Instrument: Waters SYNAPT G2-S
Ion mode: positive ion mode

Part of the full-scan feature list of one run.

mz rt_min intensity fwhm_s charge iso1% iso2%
188.071 2.05 1.6e6 12 - - -
146.060 2.05 7.5e5 16 - - -
118.065 2.05 2.1e5 16 - - -
151.039 2.05 1.9e5 24 - - -
316.175 2.05 1.9e5 12 - - -
205.097 2.05 1.2e5 21 - - -
170.060 2.05 9.4e4 29 1 11 -
255.084 2.05 5.7e4 16 - - -
302.195 2.05 4.2e4 21 - - -
132.102 2.05 4.0e4 12 - - -
132.081 2.05 3.5e4 21 - - -
344.206 2.05 3.3e4 16 1 19 -
277.117 2.05 3.1e4 16 - - -
300.180 2.05 2.5e4 25 - - -
360.201 2.05 2.1e4 21 1 22 -
123.044 2.05 1.8e4 16 - - -
134.060 2.05 1.6e4 16 - - -
281.148 2.05 1.6e4 21 - - -
197.092 2.05 1.6e4 21 - - -
160.076 2.05 1.3e4 29 - - -
130.065 2.05 1.3e4 16 - - -
286.139 2.05 1.3e4 21 - - -
253.068 2.05 1.3e4 16 - - -
326.159 2.05 9.3e3 12 - - -
139.039 2.05 7.1e3 34 - - -
198.112 2.05 6.6e3 26 - - -
211.108 2.05 6.5e3 33 - - -
111.044 2.05 6.3e3 29 - - -
269.149 2.05 6.1e3 21 - - -
183.113 2.05 5.8e3 21 - - -
167.069 2.05 5.5e3 16 - - -
173.056 2.05 4.9e3 21 - - -
362.215 2.05 4.6e3 21 - - -
244.154 2.13 2.6e5 34 - - -
281.112 2.13 4.3e4 16 - - -
209.128 2.13 3.7e4 21 - - -
197.128 2.13 2.4e4 17 - - -
387.162 2.13 2.1e4 21 - - -
211.058 2.13 2.1e4 17 - - -
235.107 2.13 1.9e4 17 - - -
166.086 2.13 1.9e4 17 - - -
395.094 2.13 1.9e4 21 - - -
162.055 2.13 1.6e4 17 - - -
210.112 2.13 1.5e4 21 - - -
127.039 2.13 8.9e3 21 - - -
371.094 2.13 8.9e3 29 - - -
324.143 2.13 7.1e3 13 - - -
165.055 2.13 5.8e3 34 - - -
329.157 2.13 5.3e3 24 - - -
318.190 2.19 1.3e5 29 - - -
288.180 2.19 5.2e4 13 - - -
297.141 2.19 2.8e4 29 - - -
239.089 2.19 2.3e4 17 - - -
263.139 2.19 1.5e4 25 - - -
342.190 2.19 1.4e4 24 - - -
429.171 2.19 1.3e4 42 - - -
109.029 2.19 1.3e4 21 - - -
403.156 2.19 1.3e4 17 - - -
314.195 2.19 1.2e4 12 - - -
227.139 2.19 9.0e3 21 - - -
195.063 2.19 8.4e3 17 - - -
443.150 2.19 8.2e3 42 - - -
299.109 2.19 7.7e3 33 - - -
297.094 2.19 5.1e3 26 - - -
328.175 2.19 5.0e3 34 - - -
471.181 2.19 4.8e3 91 - - -
237.073 2.27 6.8e4 12 1 11 -
225.073 2.27 3.4e4 20 - - -
217.097 2.27 1.5e4 12 - - -
197.079 2.27 1.3e4 17 - - -
399.125 2.27 1.1e4 29 - - -
317.120 2.27 1.1e4 17 - - -
267.083 2.27 1.0e4 17 - - -
152.070 2.27 9.5e3 17 - - -
407.186 2.27 7.9e3 29 - - -
320.121 2.27 7.8e3 17 - - -
379.098 2.27 6.6e3 17 - - -
289.124 2.27 5.8e3 24 - - -
225.123 2.27 5.7e3 45 - - -
149.059 2.27 5.2e3 25 - - -
163.075 2.27 4.9e3 29 - - -
243.134 2.33 1.3e5 17 - - -
130.050 2.33 9.6e4 17 1 7 -
330.190 2.33 5.1e4 12 - - -
130.065 2.33 2.1e4 25 - - -
134.060 2.33 1.7e4 20 - - -
129.067 2.33 1.6e4 20 - - -
147.078 2.33 1.5e4 29 - - -
136.076 2.33 1.2e4 17 - - -
247.107 2.33 9.1e3 17 - - -
340.101 2.33 8.6e3 22 - - -
174.055 2.33 7.3e3 20 - - -
189.091 2.33 5.5e3 46 - - -
169.085 2.33 4.6e3 20 - - -
283.115 2.41 7.3e5 16 1 11 -
118.065 2.41 4.5e5 16 - - -
202.047 2.41 1.9e5 16 - - -
285.130 2.41 1.2e5 20 - - -
287.100 2.41 1.0e5 16 - - -
265.116 2.41 7.3e4 16 - - -
241.104 2.41 3.3e4 16 - - -
279.133 2.41 2.9e4 29 - - -
177.055 2.41 1.9e4 16 - - -
123.044 2.41 1.8e4 16 - - -
401.140 2.41 1.6e4 20 1 16 -
431.114 2.41 1.5e4 12 - - -
180.065 2.41 1.1e4 20 - - -
219.112 2.41 9.5e3 29 - - -
313.161 2.41 6.9e3 32 1 28 -
281.099 2.47 4.8e4 20 - - -
346.221 2.47 3.6e4 17 1 18 -
340.175 2.47 2.4e4 20 - - -
427.156 2.47 2.2e4 29 1 21 -
269.135 2.47 2.1e4 25 1 15 -
147.044 2.47 2.0e4 46 - - -
229.104 2.47 1.7e4 25 - - -
326.195 2.47 1.5e4 17 1 19 -
327.140 2.47 1.0e4 34 1 18 -
487.175 2.47 8.5e3 17 - - -
209.078 2.47 7.7e3 29 - - -
183.101 2.47 7.6e3 17 - - -
357.114 2.47 7.4e3 17 - - -
323.109 2.47 7.3e3 17 - - -
423.161 2.47 6.9e3 20 1 26 -
211.094 2.47 6.2e3 29 - - -
197.117 2.47 5.7e3 17 - - -
313.125 2.47 5.6e3 17 - - -
385.109 2.47 5.4e3 25 - - -
449.160 2.47 4.8e3 25 - - -
359.130 2.47 4.8e3 37 - - -
165.091 2.47 4.6e3 29 - - -
105.070 2.47 4.5e3 79 - - -
425.176 2.53 1.8e4 20 - - -
243.122 2.53 1.3e4 24 - - -
342.190 2.53 1.3e4 16 - - -
531.201 2.53 1.2e4 16 - - -
403.155 2.53 1.1e4 20 - - -
318.226 2.53 1.1e4 16 - - -
350.085 2.53 1.0e4 24 - - -
427.192 2.53 7.7e3 24 - - -
253.104 2.53 6.3e3 34 - - -
125.060 2.53 6.2e3 32 - - -
251.089 2.53 6.1e3 20 - - -
305.096 2.53 5.7e3 34 - - -
133.101 2.53 4.8e3 91 - - -
263.090 2.53 4.5e3 24 - - -
302.195 2.61 2.2e5 17 1 16 -
309.130 2.61 2.1e4 29 1 16 -
193.049 2.61 9.1e3 24 - - -
395.094 2.61 8.7e3 12 - - -
195.063 2.61 8.1e3 13 - - -
379.171 2.61 5.0e3 17 - - -
225.110 2.67 1.4e5 17 1 9 -
267.120 2.67 6.3e4 36 1 13 -
239.089 2.67 5.6e4 13 1 10 -
271.115 2.67 5.2e4 17 - - -
191.106 2.67 3.2e4 17 1 12 -
260.185 2.67 1.6e4 12 - - -
489.193 2.67 1.1e4 20 - - -
149.096 2.67 9.6e3 46 - - -
397.109 2.67 7.8e3 29 - - -
163.112 2.67 6.6e3 41 - - -
173.096 2.67 6.0e3 29 - - -
131.085 2.67 5.4e3 69 - - -
449.197 2.67 4.6e3 17 - - -
145.101 2.67 4.5e3 107 - - -
241.104 2.75 4.9e4 13 - - -
319.126 2.75 2.5e4 25 - - -
355.172 2.75 8.4e3 17 - - -
311.110 2.75 6.3e3 22 - - -
119.085 2.75 5.5e3 46 - - -
439.156 2.75 4.7e3 22 1 25 -
237.073 2.81 7.6e4 17 - - -
265.104 2.81 5.4e4 17 1 13 -
330.227 2.81 4.4e4 12 1 17 -
383.130 2.81 3.8e4 17 1 16 -
207.100 2.81 1.6e4 17 - - -
227.125 2.81 1.2e4 17 - - -
365.119 2.81 8.9e3 17 - - -
325.125 2.81 8.2e3 49 1 25 -
371.130 2.81 8.0e3 20 - - -
161.096 2.81 7.1e3 17 - - -
374.084 2.81 5.9e3 20 - - -
179.106 2.81 5.5e3 17 - - -
197.079 2.89 1.3e4 15 - - -
109.065 2.89 1.3e4 20 - - -
302.195 2.95 3.7e4 12 - - -
297.130 2.95 9.3e3 37 - - -
307.115 2.95 8.9e3 32 1 16 -
305.110 3.01 9.8e4 32 - - -
344.206 3.01 6.5e4 15 1 18 -
279.131 3.01 3.0e4 29 - - -
137.060 3.01 2.0e4 15 - - -
397.109 3.01 1.8e4 20 - - -
221.078 3.01 1.2e4 24 1 14 -
130.050 3.01 8.9e3 15 - - -
471.217 3.01 6.6e3 28 - - -
235.095 3.01 5.0e3 15 - - -
427.193 3.01 4.7e3 15 - - -
239.089 3.09 1.0e5 17 - - -
